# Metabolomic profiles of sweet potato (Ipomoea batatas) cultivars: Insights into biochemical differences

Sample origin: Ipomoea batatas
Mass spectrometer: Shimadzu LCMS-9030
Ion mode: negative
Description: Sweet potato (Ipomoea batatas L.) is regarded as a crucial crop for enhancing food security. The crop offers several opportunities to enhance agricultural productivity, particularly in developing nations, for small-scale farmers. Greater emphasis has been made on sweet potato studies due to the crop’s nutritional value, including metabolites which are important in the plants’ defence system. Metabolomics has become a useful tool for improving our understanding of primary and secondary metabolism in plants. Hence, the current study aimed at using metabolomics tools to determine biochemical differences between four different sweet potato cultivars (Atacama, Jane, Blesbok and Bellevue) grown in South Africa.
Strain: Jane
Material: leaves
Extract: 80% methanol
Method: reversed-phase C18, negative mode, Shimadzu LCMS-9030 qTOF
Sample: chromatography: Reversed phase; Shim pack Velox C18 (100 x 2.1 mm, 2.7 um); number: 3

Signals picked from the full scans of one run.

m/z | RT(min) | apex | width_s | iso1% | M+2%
580.225 | 7.16 | 2.4e3 | 2 | - | -
597.069 | 7.16 | 1.8e3 | 5 | 73 | -
579.948 | 7.16 | 1.6e3 | 2 | - | -
580.085 | 7.16 | 1.4e3 | 2 | - | -
580.922 | 7.16 | 1.4e3 | 7 | - | -
599.302 | 7.16 | 1.0e3 | 10 | - | -
595.717 | 7.17 | 2.0e3 | 2 | 110 | -
595.795 | 7.17 | 1.9e3 | 3 | 85 | -
596.537 | 7.17 | 1.7e3 | 3 | - | -
595.655 | 7.17 | 1.7e3 | 2 | - | -
579.922 | 7.17 | 1.4e3 | 3 | - | -
540.332 | 7.17 | 3.0e3 | 9 | 36 | -
596.003 | 7.17 | 1.9e3 | 3 | - | -
597.007 | 7.17 | 1.9e3 | 10 | - | -
579.835 | 7.17 | 1.8e3 | 1 | - | -
595.586 | 7.17 | 1.5e3 | 3 | - | -
581.144 | 7.17 | 1.2e3 | 7 | - | -
312.172 | 7.17 | 3.7e3 | 12 | - | -
563.344 | 7.17 | 2.8e3 | 9 | - | -
596.916 | 7.17 | 2.1e3 | 3 | 31 | -
595.928 | 7.17 | 2.1e3 | 1 | - | -
579.662 | 7.17 | 1.9e3 | 1 | 89 | -
596.097 | 7.17 | 1.7e3 | 2 | - | -
580.198 | 7.17 | 1.7e3 | 5 | 77 | -
596.834 | 7.17 | 1.6e3 | 9 | - | -
580.892 | 7.17 | 1.2e3 | 3 | 68 | -
637.249 | 7.18 | 2.1e3 | 6 | - | -
579.798 | 7.18 | 1.7e3 | 3 | - | -
313.167 | 7.18 | 1.4e3 | 11 | - | -
595.551 | 7.18 | 2.1e3 | 3 | - | -
595.613 | 7.18 | 1.9e3 | 5 | 63 | -
596.950 | 7.18 | 1.7e3 | 9 | 48 | -
596.625 | 7.18 | 1.2e3 | 4 | 49 | -
596.776 | 7.18 | 1.2e3 | 7 | - | -
597.982 | 7.18 | 1.2e3 | 1 | - | -
375.185 | 7.18 | 1.1e3 | 7 | 38 | -
580.429 | 7.19 | 4.3e3 | 4 | - | -
397.227 | 7.19 | 2.3e3 | 10 | - | -
595.807 | 7.19 | 1.8e3 | 4 | - | -
595.737 | 7.19 | 1.4e3 | 4 | 106 | -
596.804 | 7.19 | 1.3e3 | 5 | 101 | -
596.254 | 7.19 | 1.1e3 | 2 | - | -
595.876 | 7.19 | 2.4e3 | 2 | - | -
579.188 | 7.19 | 4.3e3 | 2 | - | -
596.412 | 7.20 | 3.6e3 | 11 | - | -
597.036 | 7.20 | 2.1e3 | 5 | - | -
595.840 | 7.20 | 1.4e3 | 3 | - | -
595.618 | 7.20 | 1.4e3 | 2 | - | -
581.176 | 7.20 | 1.1e3 | 3 | - | -
596.022 | 7.20 | 1.6e3 | 5 | - | -
579.517 | 7.20 | 1.6e3 | 2 | - | -
580.977 | 7.20 | 1.5e3 | 7 | - | -
463.247 | 7.20 | 1.4e3 | 7 | - | -
665.282 | 7.20 | 1.4e3 | 9 | - | -
596.129 | 7.20 | 3.2e3 | 1 | 155 | -
595.239 | 7.20 | 1.6e3 | 3 | - | -
579.747 | 7.20 | 1.0e3 | 4 | - | -
596.896 | 7.21 | 2.3e3 | 5 | 25 | -
595.212 | 7.21 | 2.3e3 | 3 | 75 | -
595.847 | 7.21 | 1.8e3 | 3 | - | -
697.218 | 7.21 | 1.8e3 | 9 | - | -
580.397 | 7.21 | 1.7e3 | 5 | - | -
749.222 | 7.21 | 1.3e3 | 9 | - | -
595.827 | 7.22 | 2.6e3 | 1 | 59 | -
653.249 | 7.22 | 1.5e3 | 8 | 49 | 48
271.228 | 7.22 | 1.3e3 | 5 | - | -
579.972 | 7.22 | 2.8e3 | 1 | - | -
580.174 | 7.22 | 2.3e3 | 3 | - | -
735.209 | 7.22 | 1.6e3 | 9 | 55 | -
596.744 | 7.22 | 1.6e3 | 9 | - | -
581.006 | 7.22 | 1.2e3 | 2 | - | -
580.113 | 7.22 | 2.8e3 | 2 | - | -
731.266 | 7.22 | 2.1e3 | 9 | - | -
579.896 | 7.22 | 1.9e3 | 1 | - | -
699.245 | 7.22 | 1.7e3 | 8 | - | -
596.867 | 7.23 | 1.9e3 | 8 | - | -
596.919 | 7.23 | 1.4e3 | 3 | - | -
595.897 | 7.23 | 1.3e3 | 1 | - | -
596.107 | 7.23 | 2.1e3 | 3 | - | -
595.702 | 7.23 | 1.5e3 | 2 | - | -
719.203 | 7.23 | 1.4e3 | 9 | - | -
579.921 | 7.23 | 1.3e3 | 2 | - | -
506.325 | 7.23 | 1.8e3 | 6 | - | -
579.791 | 7.23 | 1.5e3 | 2 | - | -
595.795 | 7.23 | 1.2e3 | 2 | - | -
733.219 | 7.23 | 1.1e3 | 9 | 57 | -
580.189 | 7.24 | 2.6e3 | 2 | - | -
579.538 | 7.24 | 2.0e3 | 1 | 67 | -
596.547 | 7.24 | 1.7e3 | 4 | - | -
597.065 | 7.24 | 1.6e3 | 2 | - | -
595.673 | 7.24 | 1.3e3 | 3 | - | -
597.497 | 7.24 | 1.1e3 | 5 | 55 | -
580.452 | 7.24 | 3.7e3 | 2 | - | -
715.256 | 7.24 | 2.7e3 | 9 | - | -
533.290 | 7.24 | 2.1e3 | 8 | - | -
595.988 | 7.24 | 2.0e3 | 2 | - | -
580.411 | 7.24 | 1.9e3 | 2 | - | -
579.579 | 7.24 | 1.5e3 | 7 | - | -
597.530 | 7.24 | 1.2e3 | 2 | - | -
579.216 | 7.24 | 2.7e3 | 1 | - | -
579.811 | 7.24 | 1.8e3 | 3 | - | -
580.064 | 7.24 | 1.5e3 | 2 | - | -
581.111 | 7.24 | 1.3e3 | 7 | - | -
567.286 | 7.25 | 2.4e3 | 8 | 36 | -
595.577 | 7.25 | 2.1e3 | 4 | - | -
596.537 | 7.25 | 1.5e3 | 2 | - | -
581.436 | 7.25 | 1.1e3 | 3 | - | -
580.133 | 7.26 | 2.9e3 | 2 | 45 | -
581.408 | 7.26 | 2.0e3 | 2 | - | -
579.547 | 7.26 | 1.8e3 | 2 | - | -
579.984 | 7.26 | 1.2e3 | 2 | - | -
716.261 | 7.26 | 1.1e3 | 9 | - | -
445.337 | 7.26 | 1.1e3 | 1 | - | -
439.247 | 7.26 | 3.3e3 | 6 | - | -
595.195 | 7.26 | 3.3e3 | 2 | - | -
445.361 | 7.26 | 2.3e3 | 1 | - | -
581.212 | 7.26 | 2.0e3 | 2 | - | -
596.467 | 7.26 | 1.5e3 | 1 | - | -
580.554 | 7.26 | 1.2e3 | 5 | - | -
580.424 | 7.27 | 3.0e3 | 1 | - | -
596.116 | 7.27 | 1.6e3 | 1 | 87 | -
596.663 | 7.27 | 1.1e3 | 1 | - | -
144.923 | 7.27 | 2.1e3 | 5 | - | -
596.211 | 7.27 | 2.0e3 | 1 | - | -
579.865 | 7.27 | 1.2e3 | 2 | 110 | -
445.386 | 7.27 | 3.2e3 | 1 | - | -
544.267 | 7.28 | 3.7e3 | 3 | - | -
441.253 | 7.28 | 1.7e3 | 9 | - | -
597.177 | 7.28 | 1.6e3 | 8 | - | -
599.170 | 7.28 | 1.3e3 | 6 | - | -
492.092 | 7.28 | 1.1e3 | 3 | 50 | -
100.933 | 7.28 | 4.2e3 | 26 | - | -
481.390 | 7.28 | 3.7e3 | 2 | 47 | -
425.149 | 7.28 | 3.5e3 | 4 | 25 | 46
134.894 | 7.28 | 3.4e3 | 7 | - | -
433.361 | 7.28 | 1.5e3 | 5 | - | -
964.571 | 7.28 | 1.0e3 | 3 | - | -
545.274 | 7.29 | 2.8e3 | 9 | - | -
406.146 | 7.29 | 1.7e3 | 4 | - | -
657.367 | 7.29 | 1.6e3 | 3 | 33 | 41
475.263 | 7.29 | 1.5e3 | 3 | - | -
464.151 | 7.29 | 1.4e3 | 3 | 43 | -
481.518 | 7.29 | 1.3e3 | 1 | - | -
649.199 | 7.29 | 1.2e3 | 4 | - | -
477.402 | 7.29 | 1.1e3 | 2 | - | -
503.196 | 7.29 | 2.0e3 | 4 | - | -
279.162 | 7.29 | 1.3e3 | 2 | - | -
422.231 | 7.29 | 1.3e3 | 7 | - | -
294.183 | 7.29 | 1.2e3 | 6 | - | -
595.169 | 7.29 | 3.9e3 | 1 | - | -
578.207 | 7.29 | 1.9e3 | 7 | - | -
447.330 | 7.29 | 1.3e3 | 1 | - | -
477.396 | 7.29 | 1.3e3 | 3 | - | -
559.204 | 7.29 | 1.3e3 | 3 | - | -
395.221 | 7.29 | 1.2e3 | 6 | - | -
375.148 | 7.29 | 1.2e3 | 4 | - | -
136.891 | 7.29 | 1.1e3 | 8 | - | -
442.257 | 7.29 | 1.1e3 | 4 | - | -
544.159 | 7.30 | 1.8e3 | 2 | - | -
585.156 | 7.30 | 1.7e3 | 6 | - | -
448.081 | 7.30 | 1.4e3 | 10 | - | -
579.414 | 7.31 | 3.4e3 | 1 | - | -
446.572 | 7.31 | 3.3e3 | 10 | - | -
565.188 | 7.31 | 1.9e3 | 7 | - | -
482.355 | 7.31 | 1.6e3 | 3 | - | -
477.688 | 7.31 | 1.1e3 | 2 | - | -
482.056 | 7.31 | 1.1e3 | 4 | - | -
445.577 | 7.31 | 4.3e3 | 10 | - | -
446.395 | 7.31 | 3.8e3 | 10 | - | -
446.647 | 7.31 | 3.6e3 | 9 | - | -
446.746 | 7.31 | 3.5e3 | 10 | - | -
481.919 | 7.31 | 2.4e3 | 2 | - | -
944.507 | 7.31 | 2.0e3 | 5 | - | -
447.525 | 7.31 | 1.9e3 | 3 | - | -
501.225 | 7.31 | 1.8e3 | 5 | - | -
806.385 | 7.31 | 1.6e3 | 5 | - | -
483.363 | 7.31 | 1.4e3 | 6 | 51 | -
549.163 | 7.31 | 1.4e3 | 9 | - | -
448.114 | 7.31 | 1.3e3 | 10 | - | -
966.587 | 7.31 | 1.2e3 | 5 | - | -
447.983 | 7.31 | 1.2e3 | 8 | 83 | -
445.948 | 7.31 | 4.3e3 | 8 | - | -
446.146 | 7.31 | 3.3e3 | 7 | - | -
566.135 | 7.31 | 2.8e3 | 16 | - | -
447.735 | 7.31 | 2.5e3 | 2 | - | -
546.280 | 7.31 | 2.3e3 | 5 | - | -
595.412 | 7.31 | 2.2e3 | 3 | - | -
586.164 | 7.31 | 2.0e3 | 8 | - | -
447.122 | 7.31 | 1.6e3 | 8 | - | -
485.277 | 7.31 | 1.5e3 | 6 | - | -
482.594 | 7.31 | 1.4e3 | 8 | - | -
446.673 | 7.32 | 4.2e3 | 9 | 49 | -
446.722 | 7.32 | 4.1e3 | 10 | - | -
446.070 | 7.32 | 3.9e3 | 4 | - | -
446.600 | 7.32 | 3.6e3 | 10 | 83 | -
446.698 | 7.32 | 3.6e3 | 9 | 67 | -
482.387 | 7.32 | 3.6e3 | 4 | 70 | -
445.621 | 7.32 | 3.5e3 | 8 | 82 | -
446.627 | 7.32 | 3.2e3 | 9 | - | -
446.837 | 7.32 | 2.7e3 | 9 | 77 | -
482.412 | 7.32 | 2.6e3 | 4 | 64 | -
446.971 | 7.32 | 2.2e3 | 9 | - | -
617.233 | 7.32 | 1.6e3 | 5 | - | -
481.541 | 7.32 | 1.5e3 | 6 | - | -
448.047 | 7.32 | 1.4e3 | 9 | - | -
961.364 | 7.32 | 1.1e3 | 8 | 65 | -
564.181 | 7.32 | 3.4e3 | 6 | - | -
595.174 | 7.32 | 3.2e3 | 4 | - | -
435.243 | 7.32 | 2.4e3 | 6 | - | -
447.639 | 7.32 | 2.1e3 | 10 | - | -
555.397 | 7.32 | 1.8e3 | 2 | - | -
986.510 | 7.32 | 1.7e3 | 5 | - | -
481.511 | 7.32 | 1.6e3 | 5 | - | -
245.043 | 7.32 | 1.6e3 | 3 | - | -
447.783 | 7.32 | 1.4e3 | 9 | - | -
481.769 | 7.32 | 1.4e3 | 4 | 84 | -
881.488 | 7.32 | 1.2e3 | 6 | - | -
601.159 | 7.32 | 1.1e3 | 9 | - | -
446.422 | 7.33 | 3.9e3 | 8 | 40 | -
445.604 | 7.33 | 3.2e3 | 8 | - | -
482.359 | 7.33 | 2.5e3 | 3 | - | -
482.675 | 7.33 | 2.1e3 | 6 | - | -
481.608 | 7.33 | 2.0e3 | 4 | 60 | -
482.645 | 7.33 | 1.7e3 | 6 | 46 | -
596.406 | 7.33 | 1.5e3 | 4 | - | -
483.129 | 7.33 | 1.3e3 | 5 | - | -
447.756 | 7.33 | 1.1e3 | 8 | - | -
216.854 | 7.33 | 1.1e3 | 4 | - | -
579.394 | 7.33 | 1.1e3 | 4 | - | -
602.156 | 7.33 | 1.1e3 | 9 | - | -
923.524 | 7.33 | 1.0e3 | 6 | - | -
915.500 | 7.33 | 4.0e3 | 5 | 45 | -
446.346 | 7.33 | 4.0e3 | 11 | - | -
446.774 | 7.33 | 3.4e3 | 10 | - | -
446.522 | 7.33 | 3.1e3 | 10 | - | -
447.668 | 7.33 | 2.7e3 | 3 | 32 | -
533.162 | 7.33 | 2.6e3 | 7 | 46 | -
446.867 | 7.33 | 2.4e3 | 9 | 101 | -
481.801 | 7.33 | 2.3e3 | 4 | - | -
482.077 | 7.33 | 1.9e3 | 3 | - | -
974.404 | 7.33 | 1.9e3 | 7 | 77 | -
446.449 | 7.33 | 1.8e3 | 8 | - | -
482.565 | 7.33 | 1.7e3 | 5 | - | -
579.122 | 7.33 | 1.5e3 | 2 | - | -
481.866 | 7.33 | 1.3e3 | 4 | 107 | -
448.014 | 7.33 | 1.2e3 | 10 | 47 | -
443.551 | 7.33 | 1.1e3 | 1 | - | -
446.098 | 7.33 | 3.9e3 | 6 | - | -
445.853 | 7.33 | 3.7e3 | 4 | - | -
446.803 | 7.33 | 3.1e3 | 10 | 42 | -
447.069 | 7.33 | 2.7e3 | 10 | - | -
446.547 | 7.33 | 2.7e3 | 9 | - | -
481.616 | 7.33 | 2.3e3 | 2 | - | -
447.722 | 7.33 | 2.0e3 | 3 | - | -
555.539 | 7.33 | 1.8e3 | 2 | - | -
481.585 | 7.33 | 1.5e3 | 3 | 121 | -
482.490 | 7.33 | 1.3e3 | 3 | 118 | -
556.539 | 7.33 | 1.1e3 | 2 | - | -
559.198 | 7.33 | 1.1e3 | 7 | - | -
527.219 | 7.33 | 1.1e3 | 6 | - | -
880.485 | 7.34 | 3.8e3 | 6 | - | -
447.146 | 7.34 | 2.1e3 | 9 | - | -
607.199 | 7.34 | 2.1e3 | 8 | - | -
447.610 | 7.34 | 2.0e3 | 10 | - | -
951.491 | 7.34 | 1.7e3 | 4 | - | -
482.620 | 7.34 | 1.6e3 | 5 | 85 | -
482.462 | 7.34 | 1.1e3 | 4 | - | -
278.158 | 7.34 | 3.8e3 | 7 | 30 | -
543.214 | 7.34 | 3.6e3 | 9 | - | -
985.506 | 7.34 | 3.5e3 | 4 | - | -
446.469 | 7.34 | 1.8e3 | 10 | - | -
482.857 | 7.34 | 1.8e3 | 7 | 61 | -
446.896 | 7.34 | 1.8e3 | 10 | - | -
922.524 | 7.34 | 1.7e3 | 6 | - | -
482.887 | 7.34 | 1.6e3 | 7 | - | -
853.466 | 7.34 | 1.4e3 | 6 | 54 | -
482.703 | 7.34 | 1.3e3 | 9 | - | -
595.452 | 7.34 | 1.1e3 | 4 | - | -
448.594 | 7.34 | 1.1e3 | 9 | - | -
482.153 | 7.35 | 1.1e3 | 2 | - | -
481.945 | 7.35 | 3.9e3 | 1 | - | -
447.036 | 7.35 | 2.3e3 | 9 | 67 | -
447.498 | 7.35 | 1.8e3 | 8 | - | -
447.581 | 7.36 | 1.9e3 | 9 | - | -
580.191 | 7.36 | 1.9e3 | 7 | - | -
481.212 | 7.36 | 1.6e3 | 3 | - | -
482.922 | 7.36 | 1.2e3 | 6 | - | -
482.778 | 7.36 | 2.1e3 | 6 | - | -
446.943 | 7.36 | 1.8e3 | 6 | - | -
481.638 | 7.36 | 1.8e3 | 2 | 83 | -
482.170 | 7.36 | 1.3e3 | 5 | - | -
483.093 | 7.36 | 1.2e3 | 8 | - | -
556.391 | 7.36 | 2.9e3 | 3 | - | -
556.833 | 7.36 | 2.9e3 | 1 | 121 | -
445.155 | 7.36 | 2.0e3 | 2 | - | -
965.531 | 7.36 | 1.8e3 | 6 | - | -
447.694 | 7.36 | 1.6e3 | 8 | - | -
445.111 | 7.36 | 1.4e3 | 4 | - | -
446.321 | 7.37 | 3.2e3 | 10 | - | -
557.106 | 7.37 | 3.0e3 | 11 | - | -
557.188 | 7.37 | 2.2e3 | 2 | - | -
481.898 | 7.37 | 2.2e3 | 4 | - | -
989.534 | 7.37 | 1.3e3 | 8 | - | -
562.157 | 7.37 | 1.1e3 | 7 | - | -
482.393 | 7.37 | 3.6e3 | 1 | - | -
555.940 | 7.37 | 2.0e3 | 3 | - | -
561.160 | 7.37 | 1.6e3 | 8 | - | -
447.330 | 7.37 | 1.4e3 | 6 | - | -
567.136 | 7.37 | 1.2e3 | 11 | - | -
443.548 | 7.37 | 1.2e3 | 2 | - | -
557.592 | 7.37 | 1.1e3 | 2 | - | -
595.399 | 7.38 | 1.2e3 | 5 | - | -
556.690 | 7.38 | 2.9e3 | 15 | 39 | -
545.296 | 7.38 | 2.7e3 | 1 | - | -
447.724 | 7.38 | 1.7e3 | 3 | - | -
558.911 | 7.38 | 1.6e3 | 7 | - | -
482.804 | 7.38 | 1.4e3 | 5 | - | -
558.461 | 7.38 | 1.4e3 | 14 | - | -
558.193 | 7.38 | 1.1e3 | 2 | - | -
558.357 | 7.38 | 1.0e3 | 6 | - | -
559.034 | 7.38 | 1.0e3 | 8 | - | -
645.089 | 7.39 | 2.1e3 | 6 | 58 | -
481.854 | 7.39 | 1.9e3 | 2 | - | -
481.735 | 7.39 | 1.5e3 | 2 | - | -
557.778 | 7.39 | 1.4e3 | 13 | - | -
552.655 | 7.39 | 1.1e3 | 3 | - | -
555.695 | 7.39 | 4.1e3 | 6 | - | -
556.721 | 7.39 | 2.8e3 | 14 | - | -
482.038 | 7.39 | 1.6e3 | 8 | - | -
557.632 | 7.39 | 1.1e3 | 3 | 103 | -
555.635 | 7.40 | 3.4e3 | 8 | 119 | -
556.748 | 7.40 | 2.9e3 | 9 | - | -
557.072 | 7.40 | 2.9e3 | 10 | 57 | -
482.199 | 7.40 | 2.0e3 | 2 | - | -
553.168 | 7.40 | 1.0e3 | 2 | - | -
482.384 | 7.40 | 4.0e3 | 2 | - | -
555.751 | 7.40 | 3.9e3 | 8 | 150 | -
556.579 | 7.40 | 2.6e3 | 8 | - | -
554.996 | 7.40 | 1.9e3 | 2 | - | -
447.548 | 7.40 | 1.3e3 | 4 | - | -
481.966 | 7.40 | 1.3e3 | 9 | 88 | -
558.944 | 7.40 | 1.2e3 | 8 | - | -
570.102 | 7.40 | 1.2e3 | 13 | - | -
556.027 | 7.40 | 4.1e3 | 8 | 67 | -
556.777 | 7.40 | 3.4e3 | 13 | - | -
555.501 | 7.40 | 3.2e3 | 8 | - | -
557.860 | 7.40 | 3.0e3 | 5 | - | -
557.515 | 7.40 | 2.0e3 | 12 | - | -
557.741 | 7.40 | 1.6e3 | 8 | 99 | -
447.336 | 7.40 | 1.6e3 | 1 | - | -
558.974 | 7.40 | 1.5e3 | 8 | - | -
559.003 | 7.40 | 1.1e3 | 11 | - | -
655.211 | 7.41 | 4.1e3 | 10 | 45 | -
482.375 | 7.41 | 3.4e3 | 3 | - | -
556.609 | 7.41 | 3.1e3 | 8 | - | -
545.303 | 7.41 | 2.1e3 | 5 | - | -
558.872 | 7.41 | 1.5e3 | 4 | - | -
556.247 | 7.41 | 4.3e3 | 7 | - | -
445.169 | 7.41 | 2.2e3 | 2 | - | -
557.370 | 7.41 | 2.0e3 | 8 | 66 | -
557.838 | 7.41 | 1.6e3 | 9 | - | -
555.869 | 7.42 | 4.3e3 | 8 | - | -
556.971 | 7.42 | 3.9e3 | 15 | 56 | -
557.481 | 7.42 | 2.7e3 | 8 | - | -
482.114 | 7.42 | 2.0e3 | 1 | - | -
556.661 | 7.42 | 1.8e3 | 7 | - | -
558.496 | 7.42 | 1.5e3 | 9 | - | -
557.164 | 7.42 | 3.5e3 | 4 | - | -
557.002 | 7.42 | 3.4e3 | 10 | 57 | 34
481.871 | 7.42 | 1.9e3 | 2 | - | -
445.925 | 7.42 | 3.1e3 | 10 | - | -
557.222 | 7.42 | 2.7e3 | 14 | - | -
556.635 | 7.42 | 2.2e3 | 8 | - | -
557.546 | 7.42 | 1.9e3 | 9 | 110 | -
558.030 | 7.43 | 2.5e3 | 6 | 51 | -
557.810 | 7.43 | 2.3e3 | 7 | 44 | -
481.939 | 7.43 | 1.7e3 | 3 | - | -
481.466 | 7.43 | 1.5e3 | 3 | - | -
481.731 | 7.43 | 1.3e3 | 2 | 70 | -
554.275 | 7.43 | 1.3e3 | 5 | 66 | -
482.456 | 7.43 | 1.1e3 | 3 | - | -
555.715 | 7.43 | 3.8e3 | 6 | - | -
556.470 | 7.43 | 3.1e3 | 8 | - | -
445.744 | 7.43 | 1.7e3 | 2 | - | -
482.097 | 7.43 | 1.6e3 | 2 | - | -
481.914 | 7.43 | 1.0e3 | 4 | - | -
557.188 | 7.44 | 3.0e3 | 3 | - | -
445.532 | 7.44 | 2.6e3 | 1 | - | -
481.497 | 7.44 | 2.1e3 | 1 | - | -
481.362 | 7.44 | 1.4e3 | 9 | - | -
606.079 | 7.44 | 1.1e3 | 17 | - | -
557.908 | 7.44 | 2.6e3 | 8 | - | -
445.636 | 7.44 | 1.6e3 | 7 | - | -
559.442 | 7.44 | 1.1e3 | 9 | - | -
557.394 | 7.44 | 2.6e3 | 7 | - | -
433.350 | 7.44 | 1.5e3 | 2 | - | -
605.242 | 7.45 | 3.6e3 | 7 | 48 | -
445.809 | 7.45 | 2.5e3 | 2 | - | -
557.938 | 7.45 | 2.4e3 | 10 | - | -
608.077 | 7.45 | 1.1e3 | 20 | - | -
